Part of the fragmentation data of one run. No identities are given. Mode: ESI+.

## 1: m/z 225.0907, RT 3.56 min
peaks = {55.018: 225, 91.054: 341, 103.054: 147, 109.028: 210, 115.054: 476, 117.070: 127, 119.049: 84, 131.049: 80, 147.044: 533, 155.085: 50, 169.101: 64, 179.085: 308, 182.072: 70, 197.096: 634, 198.099: 64, 207.078: 85, 210.067: 98, 225.091: 1000}

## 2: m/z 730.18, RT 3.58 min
peaks = {105.034: 307, 123.044: 139, 131.049: 309, 211.021: 1000, 212.025: 105, 213.038: 58, 249.076: 45, 341.063: 234, 342.067: 61}

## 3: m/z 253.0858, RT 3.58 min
peaks = {55.019: 49, 91.055: 217, 105.034: 68, 109.029: 62, 115.054: 115, 123.044: 1000, 131.049: 617, 137.023: 62, 143.049: 305, 147.044: 186, 175.039: 641, 176.042: 50, 179.085: 81, 197.096: 91, 207.080: 74, 225.091: 131, 235.075: 361, 253.086: 550}

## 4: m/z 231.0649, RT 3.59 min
peaks = {55.019: 58, 71.013: 45, 81.034: 85, 105.034: 1000, 106.037: 58, 109.029: 165, 161.060: 128, 175.075: 60, 185.060: 133, 203.070: 85, 213.054: 88, 231.065: 242}

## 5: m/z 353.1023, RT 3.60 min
peaks = {71.013: 77, 105.034: 1000, 106.037: 43, 160.052: 49, 161.060: 281, 175.075: 44, 185.060: 92, 187.039: 138, 203.070: 129, 213.055: 67, 231.065: 146}

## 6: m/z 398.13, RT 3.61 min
peaks = {103.054: 119, 105.034: 419, 106.037: 52, 131.049: 1000, 132.052: 142}

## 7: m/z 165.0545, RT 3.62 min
peaks = {79.055: 81, 81.070: 382, 95.049: 47, 105.034: 579, 105.070: 167, 109.065: 487, 113.964: 125, 115.964: 245, 116.972: 61, 119.049: 75, 123.044: 232, 132.057: 90, 133.065: 58, 137.060: 1000, 138.063: 46, 142.967: 141, 147.044: 93, 165.055: 508}

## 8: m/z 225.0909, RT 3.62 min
peaks = {55.019: 228, 91.055: 352, 103.054: 163, 109.029: 212, 115.054: 493, 117.070: 137, 119.049: 96, 131.049: 80, 147.044: 567, 155.085: 58, 169.101: 69, 179.085: 333, 182.073: 87, 197.096: 666, 198.099: 65, 207.078: 80, 210.068: 91, 225.091: 1000}

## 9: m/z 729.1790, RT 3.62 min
peaks = {105.034: 292, 123.044: 126, 131.049: 349, 211.021: 1000, 249.076: 47, 341.063: 271, 419.109: 56}

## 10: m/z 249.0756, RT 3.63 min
peaks = {53.039: 67, 69.034: 173, 81.034: 773, 97.029: 75, 105.034: 1000, 109.029: 332, 115.054: 204, 123.044: 65, 127.039: 51, 171.044: 101, 193.101: 67, 203.086: 41, 221.096: 235}

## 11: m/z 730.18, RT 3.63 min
peaks = {105.034: 290, 109.029: 41, 123.044: 130, 131.049: 251, 211.021: 1000, 212.024: 111, 213.037: 67, 341.063: 245, 342.066: 66, 343.078: 41}

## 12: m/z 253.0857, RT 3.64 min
peaks = {91.055: 221, 115.054: 126, 123.044: 1000, 131.049: 321, 143.049: 512, 147.044: 103, 161.060: 90, 175.039: 367, 179.085: 75, 183.080: 58, 197.096: 71, 207.080: 231, 210.067: 151, 211.075: 194, 225.091: 152, 235.075: 480, 236.078: 62, 253.086: 617}

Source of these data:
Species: Euphorbiaceae
Instrument: Q-Exactive Plus
Study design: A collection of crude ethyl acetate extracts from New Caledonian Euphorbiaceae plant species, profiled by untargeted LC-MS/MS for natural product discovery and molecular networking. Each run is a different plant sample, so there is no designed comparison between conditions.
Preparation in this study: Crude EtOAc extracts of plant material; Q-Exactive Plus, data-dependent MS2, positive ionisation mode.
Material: plant crude extract
Method: Q-Exactive Plus, ddMS2, positive mode
Extract: ethyl acetate
Setting: New Caledonia
Study: New Caledonian Euphorbiaceae part1
Repository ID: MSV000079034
